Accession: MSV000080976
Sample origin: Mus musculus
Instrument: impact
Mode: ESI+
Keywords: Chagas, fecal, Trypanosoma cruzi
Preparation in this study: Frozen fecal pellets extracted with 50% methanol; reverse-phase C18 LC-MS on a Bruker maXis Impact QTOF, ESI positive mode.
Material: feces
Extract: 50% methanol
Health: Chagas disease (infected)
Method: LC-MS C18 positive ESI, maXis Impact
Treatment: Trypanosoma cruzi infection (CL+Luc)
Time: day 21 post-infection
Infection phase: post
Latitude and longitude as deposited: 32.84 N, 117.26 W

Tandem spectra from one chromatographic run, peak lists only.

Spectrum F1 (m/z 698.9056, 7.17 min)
BEGIN PEAKS
103.0812 / 1.6
117.0971 / 3.5
131.0773 / 3.0
175.1380 / 3.6
281.2527 / 2.8
308.0800 / 3.5
313.2023 / 2.1
366.1230 / 7.1
424.1650 / 12.0
425.1698 / 1.9
426.1592 / 1.9
482.2072 / 9.1
483.2075 / 1.7
487.3281 / 2.0
516.3473 / 3.3
540.2463 / 4.6
545.3687 / 3.7
545.8773 / 1.6
574.3837 / 1.9
612.4020 / 6.2
612.9006 / 2.2
613.4056 / 2.1
661.4516 / 1.9
665.4254 / 2.8
665.9308 / 2.1
687.9119 / 32.9
688.4138 / 25.9
688.9139 / 14.4
689.4158 / 2.7
689.9156 / 2.3
695.4296 / 2.5
695.8973 / 48.0
696.4005 / 37.7
696.9003 / 20.6
697.4006 / 11.1
698.9034 / 100.0
END PEAKS

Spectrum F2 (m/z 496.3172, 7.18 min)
BEGIN PEAKS
104.1140 / 3.1
109.1106 / 3.2
116.0766 / 6.1
184.0795 / 11.4
345.2459 / 3.1
429.2992 / 4.1
451.2733 / 3.1
467.3157 / 3.3
467.8099 / 3.5
494.3099 / 3.5
496.3123 / 100.0
END PEAKS

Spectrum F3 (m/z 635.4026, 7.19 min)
BEGIN PEAKS
103.0807 / 1.3
115.0819 / 1.3
117.0973 / 2.1
131.0761 / 14.2
133.0920 / 1.6
175.1382 / 1.0
189.1167 / 1.3
201.1009 / 1.0
228.0504 / 0.8
230.1251 / 0.9
259.1403 / 1.4
288.1595 / 1.0
327.1801 / 1.1
339.2241 / 2.9
345.1966 / 1.2
353.2008 / 2.0
355.2162 / 1.3
357.2323 / 2.9
375.2458 / 1.8
385.2205 / 1.0
443.2654 / 0.8
577.7206 / 1.1
599.3882 / 21.0
599.8925 / 15.8
600.3890 / 4.4
600.8964 / 1.2
631.8579 / 0.8
631.8960 / 0.9
632.3865 / 1.4
633.3525 / 0.8
635.4009 / 100.0
END PEAKS

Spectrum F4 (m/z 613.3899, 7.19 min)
BEGIN PEAKS
81.0402 / 1.2
103.0824 / 3.6
117.0961 / 1.9
126.0294 / 0.7
131.0756 / 14.1
132.0794 / 2.3
189.1181 / 2.1
193.1192 / 1.0
201.0994 / 2.1
230.1223 / 2.2
247.1649 / 0.9
259.1388 / 1.4
288.1642 / 1.1
327.1828 / 1.4
385.2272 / 0.9
441.3407 / 1.4
577.3771 / 21.9
577.8796 / 19.7
578.3771 / 8.3
578.8845 / 2.7
609.3790 / 0.8
609.8636 / 0.8
610.3492 / 1.8
611.3821 / 1.2
613.3867 / 100.0
END PEAKS

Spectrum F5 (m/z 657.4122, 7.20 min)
BEGIN PEAKS
87.0520 / 1.5
103.0817 / 3.6
117.0971 / 3.4
131.0765 / 14.4
135.1207 / 1.2
149.1370 / 1.7
175.1417 / 1.3
223.1360 / 1.6
233.1802 / 1.4
259.1418 / 1.7
349.1856 / 1.2
355.1987 / 1.6
356.1987 / 1.6
357.1955 / 1.3
371.2375 / 1.2
403.2334 / 1.2
621.3990 / 16.5
621.9048 / 10.8
622.4073 / 5.8
622.9064 / 1.6
653.8851 / 1.8
654.3900 / 1.1
654.4194 / 1.4
654.8733 / 3.3
655.3895 / 3.8
655.8826 / 2.2
657.4127 / 100.0
END PEAKS

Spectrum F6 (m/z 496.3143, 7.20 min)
BEGIN PEAKS
104.1131 / 6.8
116.0765 / 4.7
184.0795 / 5.3
429.2970 / 3.4
447.2599 / 4.1
467.8099 / 3.4
493.2959 / 5.7
494.2947 / 4.3
494.3262 / 3.9
496.3148 / 100.0
END PEAKS

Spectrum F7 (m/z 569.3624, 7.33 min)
BEGIN PEAKS
81.0392 / 0.8
87.0508 / 0.8
99.0886 / 0.5
103.0434 / 0.8
117.0964 / 3.1
131.0767 / 1.2
142.9441 / 0.6
147.0694 / 0.7
157.1082 / 1.0
165.0974 / 0.5
175.1400 / 1.7
233.1783 / 1.0
303.1465 / 0.7
313.1997 / 1.1
331.2119 / 0.6
361.1927 / 2.1
419.2291 / 1.5
420.2340 / 0.7
429.2857 / 0.7
447.2997 / 0.5
477.2678 / 0.8
487.3249 / 0.7
533.3539 / 2.1
533.8589 / 0.7
535.3098 / 1.3
540.3570 / 3.0
540.8642 / 1.2
569.3607 / 100.0
END PEAKS

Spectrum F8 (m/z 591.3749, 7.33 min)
BEGIN PEAKS
117.0977 / 2.2
131.0766 / 3.1
151.0809 / 2.2
175.1387 / 2.2
189.1209 / 0.7
191.1111 / 1.1
289.1307 / 2.0
331.2148 / 1.1
343.1682 / 1.1
347.1717 / 1.3
389.2538 / 1.4
405.2205 / 1.1
463.2551 / 1.8
480.3663 / 0.7
521.2953 / 1.5
555.3640 / 2.8
555.8699 / 1.7
562.3683 / 3.1
562.8680 / 1.6
563.3786 / 1.1
579.3324 / 1.4
588.3748 / 0.8
589.2977 / 1.0
589.3809 / 1.4
591.3756 / 100.0
END PEAKS

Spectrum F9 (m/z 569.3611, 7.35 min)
BEGIN PEAKS
103.0457 / 2.4
103.0814 / 1.1
108.0926 / 0.7
117.0951 / 2.6
131.0763 / 1.4
142.9419 / 0.9
157.1089 / 1.3
157.1240 / 1.2
165.0976 / 1.2
175.1399 / 1.6
255.1600 / 1.4
303.1410 / 1.1
313.2020 / 1.7
361.1833 / 2.7
362.1892 / 0.8
419.2327 / 1.8
447.2932 / 0.9
477.2733 / 2.2
487.3361 / 0.7
533.3517 / 2.0
533.8625 / 0.9
535.3137 / 1.7
540.3599 / 3.1
540.8588 / 1.1
567.0827 / 0.9
569.3618 / 100.0
END PEAKS

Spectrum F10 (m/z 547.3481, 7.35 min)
BEGIN PEAKS
86.1061 / 1.2
103.0438 / 1.2
104.1134 / 2.4
117.0972 / 2.9
131.0763 / 1.2
146.9898 / 1.4
147.1256 / 1.1
157.1255 / 1.2
184.0772 / 9.6
317.1627 / 2.2
341.3117 / 1.6
375.2019 / 3.3
376.2088 / 1.3
433.2451 / 1.9
487.2828 / 9.0
488.2893 / 1.7
491.2779 / 1.5
505.3259 / 1.0
511.3327 / 2.7
511.8436 / 1.8
518.3480 / 2.9
519.3374 / 1.3
545.3748 / 1.2
547.3484 / 100.0
END PEAKS

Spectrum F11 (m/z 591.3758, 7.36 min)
BEGIN PEAKS
103.0806 / 1.8
115.0826 / 1.4
117.0965 / 3.4
131.0766 / 2.2
151.0796 / 2.5
165.0901 / 1.3
175.1344 / 1.9
197.1155 / 1.2
277.2177 / 1.4
313.2072 / 1.3
347.1747 / 1.5
389.2589 / 1.3
406.2187 / 1.7
555.3682 / 4.5
555.8633 / 3.2
562.3770 / 2.2
562.8746 / 3.7
563.3823 / 1.6
588.3656 / 1.6
589.3539 / 1.4
589.4121 / 1.6
591.3746 / 100.0
END PEAKS

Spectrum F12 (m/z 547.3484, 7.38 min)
BEGIN PEAKS
86.1048 / 2.9
103.0471 / 2.1
104.1143 / 5.8
117.0965 / 3.2
146.9857 / 3.5
157.1273 / 1.8
184.0768 / 18.0
216.1070 / 1.7
258.1210 / 2.2
313.2036 / 3.0
341.3044 / 2.2
375.2007 / 3.2
433.2495 / 2.4
487.2848 / 10.8
491.2827 / 2.5
505.3237 / 2.5
511.3330 / 3.8
518.3485 / 2.8
518.8569 / 2.0
523.3334 / 2.7
545.3497 / 2.0
545.3993 / 1.7
547.3470 / 100.0
END PEAKS

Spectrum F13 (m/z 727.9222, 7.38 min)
BEGIN PEAKS
117.0955 / 2.0
131.0753 / 2.1
210.0474 / 2.7
250.0353 / 1.6
272.0869 / 1.4
308.0793 / 4.4
313.1999 / 1.6
366.1230 / 8.4
424.1636 / 14.4
425.1700 / 2.0
482.2053 / 9.5
483.2041 / 2.1
533.8087 / 2.1
540.2421 / 4.7
545.3675 / 2.4
545.8685 / 1.7
574.3936 / 4.0
574.8980 / 1.7
598.2791 / 2.3
603.4100 / 2.1
603.9174 / 2.1
641.4260 / 3.0
694.4462 / 3.1
694.9514 / 1.4
716.8433 / 1.6
716.9335 / 41.3
717.4347 / 32.2
717.9343 / 16.5
718.4338 / 7.7
724.4211 / 1.9
724.4684 / 1.8
724.9160 / 42.4
725.4167 / 29.8
725.9199 / 17.5
726.4211 / 7.4
727.9228 / 100.0
END PEAKS

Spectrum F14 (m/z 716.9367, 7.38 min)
BEGIN PEAKS
99.0869 / 10.2
117.0969 / 27.9
126.0270 / 8.9
131.0759 / 17.4
157.1279 / 9.5
175.1385 / 26.7
186.1262 / 9.5
210.0470 / 34.4
308.0797 / 27.4
313.2025 / 18.5
366.1222 / 35.4
410.1491 / 10.0
424.1634 / 54.8
425.1648 / 9.8
447.2986 / 9.6
482.2022 / 34.5
483.2122 / 13.3
487.3200 / 8.4
516.3455 / 10.2
540.2421 / 20.8
545.3646 / 9.5
574.3889 / 13.6
574.8936 / 8.5
598.2939 / 16.3
603.4177 / 16.1
627.4163 / 9.7
627.9182 / 8.5
634.4304 / 18.9
656.3205 / 10.7
709.9272 / 16.6
710.4273 / 10.7
713.4196 / 16.3
713.9092 / 19.6
714.3839 / 13.0
714.4275 / 12.7
716.9327 / 100.0
END PEAKS

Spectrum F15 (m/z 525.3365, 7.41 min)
BEGIN PEAKS
86.1025 / 6.1
104.1136 / 20.3
125.0055 / 4.8
184.0783 / 100.0
185.0821 / 6.2
341.3087 / 4.2
447.2626 / 2.2
496.3393 / 4.9
496.8372 / 3.0
506.3616 / 5.1
525.3350 / 79.4
END PEAKS

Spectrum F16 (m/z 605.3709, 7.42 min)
BEGIN PEAKS
103.0823 / 2.1
117.0989 / 2.1
131.0765 / 21.1
132.0811 / 1.9
151.0842 / 1.3
157.1272 / 1.3
165.0965 / 38.9
166.1001 / 2.9
175.1329 / 1.3
189.1185 / 1.9
194.1171 / 1.5
201.1006 / 1.3
230.1245 / 1.3
259.1439 / 1.5
265.2543 / 2.1
266.2640 / 1.7
283.2694 / 2.3
284.2704 / 3.8
337.2328 / 1.6
403.2414 / 1.9
419.2316 / 1.5
429.3712 / 2.6
449.2349 / 1.7
535.3198 / 1.3
569.3597 / 27.0
569.8630 / 13.4
570.3614 / 7.2
570.8631 / 3.0
576.3663 / 2.7
577.3802 / 1.3
602.3618 / 3.1
602.8658 / 3.3
603.3522 / 1.8
603.4158 / 2.2
605.3711 / 100.0
END PEAKS

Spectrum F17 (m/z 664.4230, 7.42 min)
BEGIN PEAKS
103.0813 / 2.2
115.0836 / 1.4
117.0971 / 2.9
131.0756 / 16.0
157.1282 / 1.4
175.1362 / 2.3
177.1695 / 1.4
180.1157 / 1.4
189.1205 / 2.4
193.1208 / 1.5
339.2232 / 1.6
343.2279 / 4.2
345.2437 / 1.9
346.2235 / 1.3
346.2736 / 15.7
355.2162 / 1.6
357.2347 / 3.7
358.2442 / 1.6
365.2025 / 2.3
375.2367 / 2.2
383.2117 / 5.1
628.4097 / 14.2
628.9053 / 7.3
629.4164 / 4.4
629.9179 / 1.5
635.4179 / 2.1
660.8788 / 1.3
661.3891 / 3.6
661.4626 / 3.2
661.9009 / 2.0
662.4119 / 1.5
662.4835 / 3.9
662.8988 / 1.5
664.4209 / 100.0
END PEAKS

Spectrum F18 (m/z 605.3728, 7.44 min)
BEGIN PEAKS
95.0917 / 1.7
103.0812 / 5.4
109.1077 / 1.7
115.0828 / 1.3
117.0986 / 2.4
131.0760 / 18.5
132.0842 / 1.9
141.0224 / 1.9
165.0962 / 41.1
166.0985 / 3.4
175.1375 / 3.1
259.1447 / 1.8
279.2403 / 2.1
288.1660 / 1.4
327.1822 / 1.4
337.2379 / 5.1
429.3737 / 1.3
540.3531 / 3.3
569.3610 / 23.7
569.8633 / 18.2
570.3658 / 8.6
570.8710 / 1.8
602.3218 / 1.4
602.3612 / 2.4
602.8694 / 1.7
603.3884 / 1.8
605.3715 / 100.0
END PEAKS

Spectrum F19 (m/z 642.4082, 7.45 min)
BEGIN PEAKS
89.0683 / 1.1
103.0464 / 1.2
103.0830 / 1.9
117.0978 / 3.9
131.0767 / 9.3
132.0803 / 1.2
133.0851 / 1.1
165.0961 / 8.9
175.1373 / 2.2
189.1328 / 1.0
230.1255 / 1.2
233.1797 / 1.2
241.0334 / 1.6
313.2016 / 1.1
339.2283 / 1.8
346.2746 / 3.7
347.2753 / 1.0
357.2310 / 2.8
358.2431 / 1.1
375.2509 / 1.5
391.1923 / 1.1
429.3723 / 1.1
469.3671 / 13.7
470.3738 / 3.6
606.4019 / 8.3
606.9052 / 5.2
607.4028 / 3.3
613.4055 / 1.5
638.8763 / 1.3
639.3412 / 1.2
639.4836 / 1.2
642.4080 / 100.0
END PEAKS

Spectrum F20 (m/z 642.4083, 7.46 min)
BEGIN PEAKS
103.0463 / 0.9
117.0974 / 3.9
131.0757 / 4.9
165.0966 / 6.1
166.0990 / 1.1
175.1372 / 4.0
241.0393 / 0.9
321.2392 / 1.0
339.2243 / 1.3
346.2773 / 2.7
357.2307 / 0.8
391.1920 / 0.9
403.2367 / 1.1
469.3656 / 10.2
470.3651 / 2.2
487.3256 / 0.8
542.2480 / 1.0
565.3146 / 0.9
577.3661 / 0.8
606.3964 / 8.2
606.8950 / 2.8
607.3978 / 1.2
613.4089 / 3.0
613.9103 / 1.5
638.8667 / 0.8
639.3696 / 0.8
642.4089 / 100.0
END PEAKS

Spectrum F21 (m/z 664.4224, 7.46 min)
BEGIN PEAKS
103.0829 / 1.0
115.0818 / 0.7
117.0954 / 4.6
131.0748 / 2.8
157.1108 / 0.9
175.1396 / 3.4
186.1285 / 1.5
233.1777 / 1.5
255.1689 / 0.8
291.2238 / 1.1
319.1310 / 0.8
331.2159 / 0.8
346.2738 / 3.1
357.2427 / 1.1
377.1830 / 0.8
435.2150 / 0.9
447.2937 / 1.0
545.3730 / 0.8
609.3550 / 0.7
628.4146 / 5.8
628.9045 / 1.5
629.4089 / 1.1
635.4270 / 1.5
635.9227 / 1.4
636.4325 / 1.1
661.4081 / 0.8
662.4418 / 0.8
664.4224 / 100.0
END PEAKS

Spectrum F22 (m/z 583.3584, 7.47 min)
BEGIN PEAKS
95.0931 / 3.1
99.0889 / 1.7
103.0444 / 1.9
103.0823 / 2.1
109.1088 / 1.7
117.0993 / 3.2
121.1092 / 1.8
123.1249 / 2.1
131.0750 / 8.7
132.0797 / 1.7
135.1246 / 1.8
161.1391 / 2.5
165.0967 / 3.0
175.1520 / 1.9
177.1342 / 1.6
217.1998 / 1.7
235.2116 / 1.7
261.2240 / 3.7
279.2348 / 19.1
280.2422 / 1.9
297.2475 / 4.8
375.1983 / 2.0
547.3482 / 33.0
547.8510 / 20.0
548.3528 / 9.5
548.8439 / 2.8
554.8677 / 1.8
580.3179 / 2.4
580.3578 / 1.7
580.8536 / 2.2
581.2787 / 1.9
581.3734 / 1.6
583.3591 / 100.0
END PEAKS

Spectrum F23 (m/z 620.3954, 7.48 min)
BEGIN PEAKS
87.0520 / 1.7
103.0828 / 1.2
117.0962 / 4.6
131.0764 / 6.5
148.0094 / 1.1
175.1374 / 3.0
181.0912 / 0.9
186.1301 / 1.0
233.1809 / 1.8
347.1677 / 1.3
353.2008 / 1.0
389.2642 / 0.8
405.2189 / 0.9
579.3389 / 1.1
584.3865 / 4.9
584.8870 / 3.4
585.3838 / 1.7
591.3859 / 2.3
591.9048 / 1.2
603.4114 / 0.9
617.4085 / 1.2
618.4000 / 1.3
620.3951 / 100.0
END PEAKS

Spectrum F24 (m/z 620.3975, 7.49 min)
BEGIN PEAKS
81.0374 / 0.9
87.0521 / 0.8
99.0866 / 1.5
103.0449 / 0.9
103.0831 / 1.7
117.0969 / 4.7
131.0774 / 3.2
157.1105 / 0.8
157.1298 / 0.7
165.0909 / 0.8
175.1395 / 2.7
186.1261 / 0.9
189.1185 / 0.8
233.1763 / 1.1
347.1714 / 1.2
405.2125 / 0.9
563.3699 / 0.9
579.3407 / 0.7
584.3897 / 4.8
584.8944 / 3.0
585.3818 / 0.8
591.3963 / 3.1
591.8948 / 2.5
592.3955 / 0.9
617.3866 / 1.1
617.4353 / 1.1
618.3606 / 0.8
620.3948 / 100.0
END PEAKS

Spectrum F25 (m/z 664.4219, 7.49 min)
BEGIN PEAKS
99.0863 / 1.8
103.0448 / 0.7
117.0978 / 4.4
118.1001 / 1.1
131.0768 / 1.3
133.0933 / 1.1
157.1074 / 0.9
157.1281 / 1.8
175.1371 / 3.5
209.1142 / 0.7
233.1762 / 1.7
255.1549 / 0.8
313.2015 / 0.9
319.1392 / 1.0
320.1468 / 0.7
346.2771 / 0.9
371.2439 / 0.7
377.1861 / 2.0
378.1881 / 0.7
435.2222 / 1.5
493.2607 / 1.2
551.3040 / 1.2
609.3459 / 1.8
628.4125 / 1.8
628.8972 / 1.5
635.4211 / 2.5
635.9305 / 1.4
661.4050 / 0.7
661.4669 / 0.9
662.3748 / 0.8
662.4851 / 0.8
664.4212 / 100.0
END PEAKS

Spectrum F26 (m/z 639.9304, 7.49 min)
BEGIN PEAKS
87.0511 / 19.6
103.0462 / 26.0
115.0822 / 15.0
117.0982 / 100.0
131.0764 / 32.1
133.0929 / 15.8
147.0706 / 14.1
157.1293 / 21.3
158.0842 / 15.0
165.0953 / 31.5
175.1398 / 23.3
233.1783 / 24.2
235.1216 / 15.6
313.1982 / 16.9
333.1570 / 20.3
334.1593 / 14.0
355.2206 / 13.8
371.2448 / 13.6
391.1941 / 18.2
449.2359 / 18.8
507.2855 / 15.0
565.3224 / 20.5
606.3987 / 52.1
606.9136 / 33.2
613.4077 / 63.3
613.9137 / 32.4
614.4012 / 15.9
623.3625 / 22.7
636.4268 / 51.0
637.4282 / 14.0
638.3726 / 14.1
END PEAKS

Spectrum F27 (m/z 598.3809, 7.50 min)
BEGIN PEAKS
103.0449 / 0.6
115.0802 / 0.6
117.0968 / 1.8
131.0775 / 1.8
137.0651 / 0.7
161.1430 / 0.7
175.1384 / 2.7
233.1776 / 0.9
313.2034 / 0.9
331.2140 / 0.7
337.2536 / 0.6
361.1838 / 1.1
362.1922 / 0.7
419.2260 / 1.6
447.2936 / 0.6
457.3270 / 0.8
477.2687 / 1.2
535.3139 / 1.1
536.3191 / 0.7
562.3723 / 1.7
562.8698 / 1.8
563.3760 / 1.2
569.3746 / 1.4
569.8810 / 0.8
593.3538 / 0.6
595.3640 / 0.6
596.3959 / 0.7
598.3821 / 100.0
END PEAKS

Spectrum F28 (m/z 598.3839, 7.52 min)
BEGIN PEAKS
81.0400 / 0.7
99.0861 / 0.8
103.0433 / 0.8
108.0926 / 0.6
115.0827 / 0.8
117.0986 / 2.2
131.0758 / 0.9
175.1396 / 2.0
205.1095 / 0.5
255.1575 / 0.5
303.1462 / 0.7
313.2017 / 0.6
361.1895 / 1.6
371.2404 / 0.8
389.2548 / 0.8
419.2271 / 1.6
462.2691 / 0.8
477.2700 / 0.6
535.3141 / 1.1
562.3654 / 1.4
562.8754 / 0.9
563.3722 / 0.5
569.3829 / 1.7
569.8831 / 1.3
570.3820 / 0.8
593.3501 / 1.6
598.3824 / 100.0
END PEAKS

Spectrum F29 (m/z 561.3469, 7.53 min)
BEGIN PEAKS
103.0815 / 3.2
131.0755 / 14.8
201.1014 / 2.1
496.3310 / 2.8
496.8406 / 2.6
525.3341 / 29.8
525.8373 / 21.1
526.3436 / 8.6
526.8406 / 2.2
532.3320 / 1.6
533.3442 / 1.6
559.3678 / 1.9
561.3461 / 100.0
END PEAKS

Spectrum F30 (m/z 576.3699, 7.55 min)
BEGIN PEAKS
87.0546 / 0.9
99.0861 / 0.8
103.0452 / 1.8
108.0920 / 1.1
115.0836 / 1.0
117.0964 / 4.0
131.0730 / 0.7
157.1064 / 0.8
175.1356 / 1.7
235.2153 / 1.3
236.2152 / 1.0
253.2268 / 1.1
276.0708 / 0.8
313.1996 / 0.9
331.2180 / 0.8
371.2475 / 0.8
375.1982 / 1.8
433.2460 / 1.2
491.2877 / 1.1
525.3586 / 0.9
540.8627 / 1.8
547.3692 / 2.4
547.8717 / 1.1
548.3711 / 0.8
549.3361 / 1.1
573.3610 / 1.4
576.3682 / 100.0
END PEAKS

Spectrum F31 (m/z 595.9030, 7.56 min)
BEGIN PEAKS
87.0510 / 31.0
99.0881 / 41.0
103.0452 / 55.8
115.0789 / 38.6
117.0975 / 100.0
131.0769 / 34.5
175.1382 / 74.6
193.0676 / 17.6
205.1127 / 45.1
303.1415 / 24.3
311.2236 / 33.6
313.2008 / 22.0
337.2582 / 21.3
361.1826 / 34.0
389.2614 / 18.1
419.2281 / 54.2
462.2658 / 30.1
477.2811 / 29.9
487.3262 / 23.8
535.3114 / 44.9
562.8652 / 20.1
569.3791 / 38.6
569.8851 / 47.0
592.4041 / 18.3
592.8983 / 36.8
593.3504 / 44.0
594.3528 / 39.4
END PEAKS

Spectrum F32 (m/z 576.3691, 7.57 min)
BEGIN PEAKS
103.0458 / 1.6
109.1082 / 0.7
115.0804 / 1.5
117.0977 / 3.9
147.1237 / 0.9
157.1255 / 0.7
158.1301 / 0.7
175.1381 / 1.2
184.0854 / 0.8
186.1304 / 0.7
217.1993 / 0.9
233.1793 / 1.4
253.2227 / 1.1
317.1627 / 1.1
375.1995 / 1.6
433.2382 / 2.5
447.2985 / 0.8
491.2888 / 1.9
540.3737 / 0.9
540.8579 / 0.9
547.3710 / 2.8
547.8643 / 1.2
549.3262 / 0.9
573.3645 / 1.0
576.3686 / 100.0
END PEAKS

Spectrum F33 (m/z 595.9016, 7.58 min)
BEGIN PEAKS
103.0454 / 50.9
108.0931 / 38.7
115.0828 / 42.5
117.0966 / 92.9
131.0768 / 65.1
142.9448 / 63.2
157.1090 / 45.3
175.1358 / 56.6
233.1792 / 67.0
303.1504 / 56.2
311.2184 / 38.7
313.2007 / 47.2
361.1828 / 66.5
419.2303 / 64.6
457.3314 / 40.6
477.2642 / 67.9
535.2996 / 75.9
536.3318 / 39.2
545.3738 / 36.8
562.3649 / 41.5
569.3796 / 100.0
569.8860 / 90.6
592.3948 / 67.9
592.8972 / 67.9
593.3522 / 74.1
594.3449 / 75.5
END PEAKS

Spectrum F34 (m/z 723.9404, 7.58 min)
BEGIN PEAKS
99.0875 / 8.2
117.0961 / 28.6
131.0766 / 34.1
133.0950 / 8.5
175.1387 / 39.4
210.0476 / 29.5
224.0613 / 14.8
233.1767 / 26.4
313.2026 / 10.2
322.0964 / 10.9
331.2102 / 12.2
371.2422 / 20.0
380.1363 / 25.4
389.2522 / 14.3
438.1781 / 44.6
439.1822 / 8.5
440.1757 / 9.3
447.2948 / 16.9
487.3273 / 10.6
496.2192 / 31.3
497.2209 / 9.5
545.3705 / 9.0
554.2656 / 15.9
574.3844 / 10.6
603.4136 / 17.0
612.3042 / 8.8
641.4343 / 50.6
641.9409 / 11.6
661.4615 / 9.0
686.4344 / 17.4
686.9423 / 8.9
687.4425 / 10.3
716.9276 / 16.1
717.4343 / 17.6
721.4354 / 9.5
723.9440 / 100.0
END PEAKS

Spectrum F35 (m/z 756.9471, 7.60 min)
BEGIN PEAKS
131.0753 / 2.2
175.1394 / 3.8
210.0507 / 2.2
255.1609 / 1.5
308.0825 / 3.3
366.1229 / 7.4
406.1545 / 1.4
424.1631 / 13.1
425.1614 / 1.9
482.2035 / 7.8
483.2133 / 1.5
484.2049 / 1.3
487.3288 / 1.7
533.8033 / 1.7
540.2457 / 7.0
545.3710 / 1.6
562.8212 / 1.3
574.8952 / 1.6
598.2903 / 4.6
603.4142 / 3.3
603.9208 / 1.7
604.4092 / 1.5
632.9335 / 1.8
656.3213 / 1.5
711.9513 / 2.3
745.9556 / 39.4
746.4566 / 40.6
746.9576 / 19.7
747.4557 / 7.7
752.9968 / 1.6
753.4926 / 3.9
753.9368 / 25.5
754.4383 / 22.8
754.9397 / 9.1
755.4396 / 6.2
756.9456 / 100.0
END PEAKS

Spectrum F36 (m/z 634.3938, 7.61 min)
BEGIN PEAKS
103.0441 / 2.9
103.0811 / 1.6
117.0963 / 2.1
131.0765 / 15.7
157.1085 / 1.4
175.1361 / 2.0
189.1140 / 2.0
233.1794 / 1.5
333.2403 / 2.2
391.1992 / 2.1
569.3913 / 1.7
598.3813 / 26.8
598.8857 / 17.8
599.3871 / 6.3
599.9014 / 1.6
623.3865 / 1.4
631.3959 / 4.3
631.8834 / 4.0
632.3969 / 2.6
634.3943 / 100.0
END PEAKS

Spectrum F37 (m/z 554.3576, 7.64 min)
BEGIN PEAKS
117.0978 / 3.2
131.0775 / 1.5
175.1369 / 2.3
255.1574 / 1.2
331.1755 / 1.5
389.2140 / 2.7
390.2177 / 2.0
447.2607 / 1.9
493.9951 / 1.9
505.3284 / 1.2
525.3542 / 7.5
525.8561 / 3.8
526.3535 / 2.0
554.3554 / 100.0
END PEAKS

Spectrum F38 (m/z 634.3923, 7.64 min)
BEGIN PEAKS
103.0458 / 2.4
103.0825 / 2.8
104.0847 / 1.5
131.0764 / 21.6
175.1393 / 1.6
247.1552 / 1.6
322.2917 / 1.7
391.2048 / 1.5
403.2334 / 2.7
461.2720 / 1.5
524.8860 / 1.5
569.3712 / 1.9
598.3832 / 20.0
598.8097 / 2.1
598.8853 / 19.0
599.3917 / 8.2
599.8891 / 2.9
631.3950 / 5.4
631.4574 / 1.6
631.8743 / 2.8
632.4006 / 2.2
634.3925 / 100.0
END PEAKS

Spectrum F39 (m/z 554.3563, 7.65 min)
BEGIN PEAKS
117.0621 / 2.8
131.0764 / 2.2
175.1412 / 1.9
313.1646 / 1.4
389.2188 / 3.5
447.2545 / 1.5
505.3120 / 2.2
525.3521 / 3.4
525.8552 / 4.2
554.3545 / 100.0
END PEAKS

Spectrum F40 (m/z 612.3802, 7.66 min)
BEGIN PEAKS
103.0469 / 2.3
103.0809 / 2.8
117.0979 / 3.4
131.0762 / 13.9
132.0816 / 2.1
313.2056 / 1.7
375.1989 / 1.6
576.3702 / 26.2
576.8660 / 15.3
577.3740 / 7.6
577.8735 / 2.7
583.3839 / 1.9
609.3727 / 5.8
610.3739 / 2.1
612.3792 / 100.0
END PEAKS
